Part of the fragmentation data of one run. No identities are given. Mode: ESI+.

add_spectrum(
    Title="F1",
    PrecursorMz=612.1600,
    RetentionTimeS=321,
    mzs=[281.0504, 355.0691, 612.1638, 297.0818, 595.1363, 223.0634, 207.0316, 299.0611, 373.0811, 266.9988, 371.0995, 265.0181],
    intensities=[100, 65, 63, 54, 22, 20, 12, 7, 7, 6, 5, 4]
)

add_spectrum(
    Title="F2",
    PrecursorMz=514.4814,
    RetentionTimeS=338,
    mzs=[88.1123, 514.4832, 413.2644, 497.3835, 391.2821, 413.2399],
    intensities=[100, 92, 37, 8, 5, 4]
)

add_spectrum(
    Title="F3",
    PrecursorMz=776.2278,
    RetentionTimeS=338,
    mzs=[776.2236, 355.0689, 371.0991, 445.1188, 429.0913, 741.1838, 341.0158, 281.0485, 503.1023, 223.0590, 266.9967, 297.0820, 519.1486, 389.1242, 207.0299, 415.0353, 297.0706, 718.6104],
    intensities=[100, 36, 28, 20, 17, 15, 15, 14, 13, 6, 6, 5, 4, 4, 3, 3, 2, 2]
)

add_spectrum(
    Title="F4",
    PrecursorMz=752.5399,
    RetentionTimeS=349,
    mzs=[752.5356, 579.5306, 653.4409, 735.4899, 671.2382, 100.1129, 692.4710, 184.0795],
    intensities=[100, 23, 12, 4, 3, 3, 2, 1]
)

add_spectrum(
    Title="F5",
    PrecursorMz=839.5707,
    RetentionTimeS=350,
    mzs=[579.5312, 839.5674, 822.5456],
    intensities=[100, 14, 11]
)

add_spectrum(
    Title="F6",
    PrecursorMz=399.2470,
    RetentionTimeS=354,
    mzs=[338.9670, 399.2524, 256.9643, 299.1606, 199.0733, 381.3161, 180.9812, 294.9370, 356.9926, 279.0547, 174.9409, 234.8958, 382.1939],
    intensities=[100, 94, 38, 23, 11, 7, 6, 4, 4, 4, 3, 3, 3]
)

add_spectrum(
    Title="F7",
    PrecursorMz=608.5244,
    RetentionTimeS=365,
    mzs=[608.5235, 88.1135, 559.4425, 548.4669, 520.4697],
    intensities=[100, 36, 6, 3, 1]
)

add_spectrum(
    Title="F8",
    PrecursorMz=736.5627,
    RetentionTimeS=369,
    mzs=[736.5587, 534.5227, 516.5116, 707.0260, 696.4648, 469.8029, 707.5314, 666.4478, 346.0076, 264.2690, 294.2785, 734.2110, 670.4335, 535.5218],
    intensities=[100, 8, 8, 7, 4, 2, 1, 1, 1, 1, 1, 1, 1, 1]
)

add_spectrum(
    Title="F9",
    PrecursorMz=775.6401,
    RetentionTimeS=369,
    mzs=[717.5869, 184.0728, 775.6409],
    intensities=[100, 25, 12]
)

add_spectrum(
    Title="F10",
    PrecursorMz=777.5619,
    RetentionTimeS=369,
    mzs=[719.5934, 777.5612, 739.5659, 747.5501, 718.5867, 680.4980, 184.0732, 556.5050, 718.0187, 185.0770, 458.2383, 696.4648, 740.5690, 556.5352],
    intensities=[100, 56, 40, 21, 20, 19, 19, 7, 6, 5, 4, 4, 3, 3]
)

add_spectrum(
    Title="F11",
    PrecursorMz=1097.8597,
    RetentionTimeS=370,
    mzs=[739.5672, 1097.8577, 680.4945, 740.5686, 556.5045],
    intensities=[100, 45, 17, 9, 6]
)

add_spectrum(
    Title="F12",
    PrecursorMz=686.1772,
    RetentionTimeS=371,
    mzs=[686.1808, 355.0691, 371.1006, 281.0509, 429.0893, 223.0626, 297.0831, 266.9989, 207.0310, 341.0171, 373.0764, 669.1469],
    intensities=[100, 72, 45, 29, 14, 13, 10, 8, 7, 6, 4, 3]
)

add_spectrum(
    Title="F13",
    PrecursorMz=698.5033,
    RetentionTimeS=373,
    mzs=[681.4717, 698.4959, 119.0859, 547.3967, 413.3231],
    intensities=[100, 56, 18, 5, 3]
)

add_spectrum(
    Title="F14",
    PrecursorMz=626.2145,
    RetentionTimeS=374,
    mzs=[371.1011, 626.2126, 355.0682, 445.1172, 223.0635, 281.0487, 341.0192, 266.9989, 429.0921, 297.0807, 207.0325, 519.1423, 429.0708, 503.0920],
    intensities=[100, 92, 86, 39, 25, 23, 21, 20, 13, 7, 7, 4, 4, 3]
)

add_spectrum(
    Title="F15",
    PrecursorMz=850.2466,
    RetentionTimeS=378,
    mzs=[850.2454, 355.0688, 371.0979, 445.1214, 429.0881, 341.0185, 815.2097, 281.0506, 519.1429, 503.1101, 577.1304, 815.2366, 297.0894, 815.1551, 815.1818, 581.5496, 266.9969, 221.0887],
    intensities=[100, 33, 23, 19, 17, 9, 9, 8, 6, 6, 6, 3, 3, 2, 2, 2, 2, 2]
)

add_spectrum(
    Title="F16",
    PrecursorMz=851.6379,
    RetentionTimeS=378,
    mzs=[851.6475, 579.5322, 764.5384, 579.5551, 821.4572, 821.9597, 88.1142, 791.4856, 764.4976, 281.0364, 764.4726],
    intensities=[100, 33, 32, 12, 9, 7, 5, 4, 2, 2, 2]
)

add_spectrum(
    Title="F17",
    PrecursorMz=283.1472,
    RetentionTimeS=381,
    mzs=[114.9610, 283.1510, 102.9690, 171.0227, 163.0252, 227.0843, 162.9891, 96.9513, 223.0455, 241.1488, 223.1105, 265.2120, 266.0966, 223.0620, 224.0913, 222.9624, 181.9845, 241.1232],
    intensities=[100, 72, 39, 34, 22, 22, 17, 13, 8, 6, 5, 5, 4, 4, 4, 4, 3, 3]
)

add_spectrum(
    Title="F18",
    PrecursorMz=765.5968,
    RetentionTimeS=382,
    mzs=[580.5370, 579.5327, 748.5452],
    intensities=[100, 61, 6]
)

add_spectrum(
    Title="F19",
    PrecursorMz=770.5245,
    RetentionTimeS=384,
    mzs=[581.5402, 580.5368, 579.5320, 753.5504],
    intensities=[100, 20, 17, 11]
)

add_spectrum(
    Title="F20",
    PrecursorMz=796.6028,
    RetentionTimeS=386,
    mzs=[579.5331, 796.6038, 580.5379, 198.9749, 327.2866],
    intensities=[100, 68, 14, 5, 4]
)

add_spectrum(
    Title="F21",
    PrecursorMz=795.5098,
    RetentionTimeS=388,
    mzs=[579.5327, 778.5565, 795.5109],
    intensities=[100, 15, 15]
)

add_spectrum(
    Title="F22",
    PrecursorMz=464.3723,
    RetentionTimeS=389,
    mzs=[464.3734, 74.0984, 447.1144, 431.0837, 343.0139, 223.0586, 88.1141, 342.0090, 149.0281, 447.1809, 429.0816, 429.1626, 280.1425, 380.2247, 207.0372, 341.0160, 149.0635, 422.2754],
    intensities=[100, 68, 60, 41, 39, 12, 9, 8, 7, 5, 5, 5, 4, 3, 3, 3, 3, 2]
)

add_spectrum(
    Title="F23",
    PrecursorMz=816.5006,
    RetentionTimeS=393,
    mzs=[816.5032, 546.2533, 784.4869, 445.2009, 219.9678, 784.4465, 445.2295, 715.4640, 813.8886, 715.4942, 205.9480, 371.1075],
    intensities=[100, 17, 10, 8, 3, 2, 2, 2, 1, 1, 1, 1]
)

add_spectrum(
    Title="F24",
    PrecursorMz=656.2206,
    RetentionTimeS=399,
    mzs=[656.2292, 237.0771, 591.3720, 607.1556, 607.1754, 311.0995, 309.0471, 207.0687, 163.0590, 639.4149, 621.4062, 621.4260, 355.0650, 337.0600, 311.0777, 100.1125, 237.0980, 207.0399],
    intensities=[100, 63, 30, 23, 17, 15, 15, 10, 9, 6, 6, 6, 5, 5, 4, 4, 4, 4]
)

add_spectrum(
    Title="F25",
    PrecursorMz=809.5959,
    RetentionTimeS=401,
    mzs=[579.5316, 792.5704, 809.5976],
    intensities=[100, 20, 12]
)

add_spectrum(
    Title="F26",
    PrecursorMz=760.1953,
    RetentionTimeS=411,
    mzs=[760.2001, 371.1008, 355.0695, 429.0848, 281.0505, 266.9987, 445.1170, 223.0624, 341.0176, 207.0314, 297.0813],
    intensities=[100, 52, 48, 12, 11, 8, 6, 6, 5, 2, 2]
)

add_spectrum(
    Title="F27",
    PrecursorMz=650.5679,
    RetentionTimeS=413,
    mzs=[650.5718, 88.1127, 563.4012, 562.4352, 89.1157, 118.1213, 177.0558, 413.2776],
    intensities=[100, 24, 21, 2, 1, 1, 1, 1]
)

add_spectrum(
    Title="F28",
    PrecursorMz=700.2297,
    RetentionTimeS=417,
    mzs=[602.5170, 580.5361, 700.2374, 371.1006, 355.0696, 445.1175, 341.0219, 281.0533, 266.9970, 429.0883, 223.0625, 698.2745, 297.0905, 445.1368, 519.1484, 207.0325, 698.0262, 601.5043],
    intensities=[100, 72, 68, 33, 29, 18, 13, 13, 9, 9, 8, 7, 6, 5, 4, 4, 4, 3]
)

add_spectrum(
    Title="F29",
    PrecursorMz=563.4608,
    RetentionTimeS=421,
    mzs=[563.4594, 517.4584, 545.4471, 275.1627, 247.1701, 293.1696, 88.1138, 191.1071, 237.1163, 503.2956, 219.0985, 223.1407, 517.5022, 229.1601, 187.1416, 209.1133, 515.8340, 503.3920],
    intensities=[100, 88, 59, 40, 30, 27, 16, 14, 10, 9, 9, 8, 8, 8, 7, 7, 6, 6]
)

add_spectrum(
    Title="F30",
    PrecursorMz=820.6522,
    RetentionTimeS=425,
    mzs=[762.5963, 820.6489, 184.0726],
    intensities=[100, 21, 11]
)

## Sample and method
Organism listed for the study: Homo sapiens
Title: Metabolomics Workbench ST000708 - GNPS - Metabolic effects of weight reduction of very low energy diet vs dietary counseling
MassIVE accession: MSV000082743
